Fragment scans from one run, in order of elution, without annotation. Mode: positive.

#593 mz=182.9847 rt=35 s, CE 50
# m/z (Th)  int
113.964  1000
90.152  651
160.895  618
61.791  617
68.146  582

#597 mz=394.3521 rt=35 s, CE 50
# m/z (Th)  int
323.255  1000
394.348  717
64.047  593
237.993  522
242.072  492
224.264  483

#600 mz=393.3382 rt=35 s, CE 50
# m/z (Th)  int
322.253  1000
251.167  266
363.148  178
292.227  175
367.232  167
104.980  150

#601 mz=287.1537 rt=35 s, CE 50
# m/z (Th)  int
180.081  1000
177.068  885
97.005  605
181.089  331
81.070  315
111.021  266
88.949  193
287.157  174

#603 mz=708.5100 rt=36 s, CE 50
# m/z (Th)  int
495.265  1000
551.330  890
327.077  667
439.203  583
383.140  564
607.392  461
251.047  198

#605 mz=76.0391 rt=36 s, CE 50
# m/z (Th)  int
76.039  1000
63.683  559

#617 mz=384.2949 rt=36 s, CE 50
# m/z (Th)  int
59.049  1000
74.540  747
71.989  637
104.211  612
144.203  597
52.622  588

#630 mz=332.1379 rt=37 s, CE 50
# m/z (Th)  int
91.054  1000
58.065  410
240.268  266
57.070  12

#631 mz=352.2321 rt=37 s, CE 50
# m/z (Th)  int
72.125  1000
271.762  916
52.157  864
142.674  831

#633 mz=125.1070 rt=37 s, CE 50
# m/z (Th)  int
125.107  1000
110.560  125

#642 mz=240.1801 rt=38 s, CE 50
# m/z (Th)  int
152.612  1000
99.894  938
59.474  870
60.620  810
181.906  797

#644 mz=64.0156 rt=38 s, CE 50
# m/z (Th)  int
58.878  1000
41.030  977
41.423  928
41.359  920

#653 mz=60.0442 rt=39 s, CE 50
# m/z (Th)  int
60.044  1000
43.018  342
42.034  11

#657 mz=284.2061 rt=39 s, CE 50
# m/z (Th)  int
60.059  1000
254.250  928
241.005  853

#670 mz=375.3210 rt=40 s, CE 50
# m/z (Th)  int
62.921  1000
66.067  930
101.862  889
252.862  845
81.046  839

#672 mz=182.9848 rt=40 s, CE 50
# m/z (Th)  int
113.964  1000
65.974  580
118.342  495
97.169  492
166.658  488
123.639  487
116.082  482

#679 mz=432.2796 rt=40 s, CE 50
# m/z (Th)  int
89.060  1000
89.779  714
181.238  702
185.265  631
428.499  621
59.785  612
299.492  597
90.043  592
171.685  586

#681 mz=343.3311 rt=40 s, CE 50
# m/z (Th)  int
63.450  1000
50.769  744
277.419  732

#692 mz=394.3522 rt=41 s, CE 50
# m/z (Th)  int
323.256  1000
394.348  874
174.164  554
197.023  518
84.957  483

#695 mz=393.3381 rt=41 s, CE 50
# m/z (Th)  int
322.252  1000
251.167  389
211.906  157
191.986  150
95.016  141
53.002  125

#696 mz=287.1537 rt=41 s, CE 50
# m/z (Th)  int
177.067  1000
180.081  975
97.005  602
81.070  491
181.090  307
99.081  263
272.715  261
111.020  254

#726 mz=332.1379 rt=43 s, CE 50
# m/z (Th)  int
91.054  1000
58.065  423
240.268  244

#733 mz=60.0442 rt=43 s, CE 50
# m/z (Th)  int
60.044  1000
43.018  374
42.034  15

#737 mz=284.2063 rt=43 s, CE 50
# m/z (Th)  int
162.053  1000
90.051  911
85.092  870
108.948  862

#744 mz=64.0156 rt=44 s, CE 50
# m/z (Th)  int
55.286  1000
56.160  912
54.706  760

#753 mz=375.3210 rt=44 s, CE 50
# m/z (Th)  int
203.555  1000
239.039  929
136.435  906
55.728  884
133.543  873
86.522  803
66.284  803
183.280  779

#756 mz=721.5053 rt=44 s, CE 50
# m/z (Th)  int
213.364  1000
93.967  993
143.537  970
229.688  930
180.777  875
79.956  869
203.676  854
99.223  850
113.111  812

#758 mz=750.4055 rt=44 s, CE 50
# m/z (Th)  int
709.378  1000
693.348  307
750.407  305
331.145  131
471.148  104
488.664  97
180.203  95

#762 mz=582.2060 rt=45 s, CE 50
# m/z (Th)  int
158.073  1000
82.931  985
553.117  901
207.860  846

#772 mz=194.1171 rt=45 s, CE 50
# m/z (Th)  int
135.044  1000
194.118  577
107.050  326
58.065  251

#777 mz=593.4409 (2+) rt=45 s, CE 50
# m/z (Th)  int
212.466  1000
161.004  883
129.246  775
228.427  756

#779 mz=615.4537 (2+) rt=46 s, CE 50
# m/z (Th)  int
940.445  1000
904.458  794
166.719  763
1215.431  733

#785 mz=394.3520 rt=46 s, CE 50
# m/z (Th)  int
89.060  1000
323.256  493
82.876  450
57.070  429

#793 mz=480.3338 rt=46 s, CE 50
# m/z (Th)  int
89.060  1000
95.020  832
71.086  828
180.935  706

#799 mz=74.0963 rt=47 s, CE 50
# m/z (Th)  int
74.096  1000
46.065  108

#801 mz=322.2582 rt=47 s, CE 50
# m/z (Th)  int
277.210  1000
63.944  986
57.070  979
68.997  964
188.189  853

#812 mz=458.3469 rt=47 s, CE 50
# m/z (Th)  int
89.060  1000
127.799  585
100.914  567
113.432  554
62.483  545
55.077  527

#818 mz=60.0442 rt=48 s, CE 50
# m/z (Th)  int
60.044  1000
43.018  325
42.034  10

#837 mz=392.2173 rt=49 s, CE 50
# m/z (Th)  int
283.107  1000
255.114  671
161.790  562
190.975  552

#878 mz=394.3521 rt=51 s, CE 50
# m/z (Th)  int
89.060  1000
134.096  843
384.466  802
51.052  752
256.117  675

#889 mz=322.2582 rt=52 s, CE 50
# m/z (Th)  int
164.822  1000
146.799  922
206.988  835
125.279  815
65.036  789
62.873  755

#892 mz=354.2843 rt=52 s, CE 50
# m/z (Th)  int
59.049  1000
320.009  289
57.988  276
197.801  271

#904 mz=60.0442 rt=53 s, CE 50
# m/z (Th)  int
60.044  1000
43.018  347
42.034  12

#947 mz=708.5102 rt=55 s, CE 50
# m/z (Th)  int
495.268  1000
327.078  886
551.327  764
439.204  646
383.139  573
607.385  566
251.049  120
295.317  111

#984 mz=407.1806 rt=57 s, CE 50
# m/z (Th)  int
347.122  1000
273.129  676
115.037  650
70.063  605

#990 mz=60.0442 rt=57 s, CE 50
# m/z (Th)  int
60.044  1000
43.018  379
42.034  14

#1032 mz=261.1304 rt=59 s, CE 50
# m/z (Th)  int
261.133  1000
156.843  746
53.520  615

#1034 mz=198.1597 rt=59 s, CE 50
# m/z (Th)  int
152.071  1000
120.044  811
183.065  671
92.049  633
136.074  612
153.140  608

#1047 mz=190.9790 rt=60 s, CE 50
# m/z (Th)  int
105.963  1000
151.463  890
62.261  833
43.535  762
66.590  721

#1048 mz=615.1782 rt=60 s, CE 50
# m/z (Th)  int
615.177  1000
497.154  562
556.168  515
496.145  405
535.354  143

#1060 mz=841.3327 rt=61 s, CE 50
# m/z (Th)  int
795.762  1000
654.354  902
509.590  784

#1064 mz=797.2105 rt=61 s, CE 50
# m/z (Th)  int
636.865  1000
513.375  935

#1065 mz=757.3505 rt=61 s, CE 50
# m/z (Th)  int
590.656  1000
403.556  945
569.853  938

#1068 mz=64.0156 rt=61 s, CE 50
# m/z (Th)  int
49.239  1000
60.233  915

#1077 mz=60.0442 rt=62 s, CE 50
# m/z (Th)  int
60.044  1000
43.018  344
42.034  18

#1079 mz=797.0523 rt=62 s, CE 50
# m/z (Th)  int
767.449  1000
616.817  772
424.671  730
518.242  701

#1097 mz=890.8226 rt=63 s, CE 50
# m/z (Th)  int
869.406  1000
546.731  942
485.256  841

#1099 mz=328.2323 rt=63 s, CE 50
# m/z (Th)  int
85.993  1000
307.449  859
216.290  858
93.396  855
289.420  819
66.850  792

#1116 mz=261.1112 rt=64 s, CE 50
# m/z (Th)  int
142.144  1000
80.229  982
71.628  962
191.934  937
65.160  912
66.569  902

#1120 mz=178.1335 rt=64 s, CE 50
# m/z (Th)  int
178.136  1000
89.192  214
120.290  211
53.906  208

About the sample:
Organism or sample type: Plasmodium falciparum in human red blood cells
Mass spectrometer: Thermo Orbitrap Exploris 240
Run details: time: 8 h; strain: PfD7-GFP; treatment: vehicle (DMSO); material: red blood cells; health: infected; chromatography: HILIC; Atlantis Premier BEH Z-HILIC (100 x 2.1mm, 1.7um)
Study: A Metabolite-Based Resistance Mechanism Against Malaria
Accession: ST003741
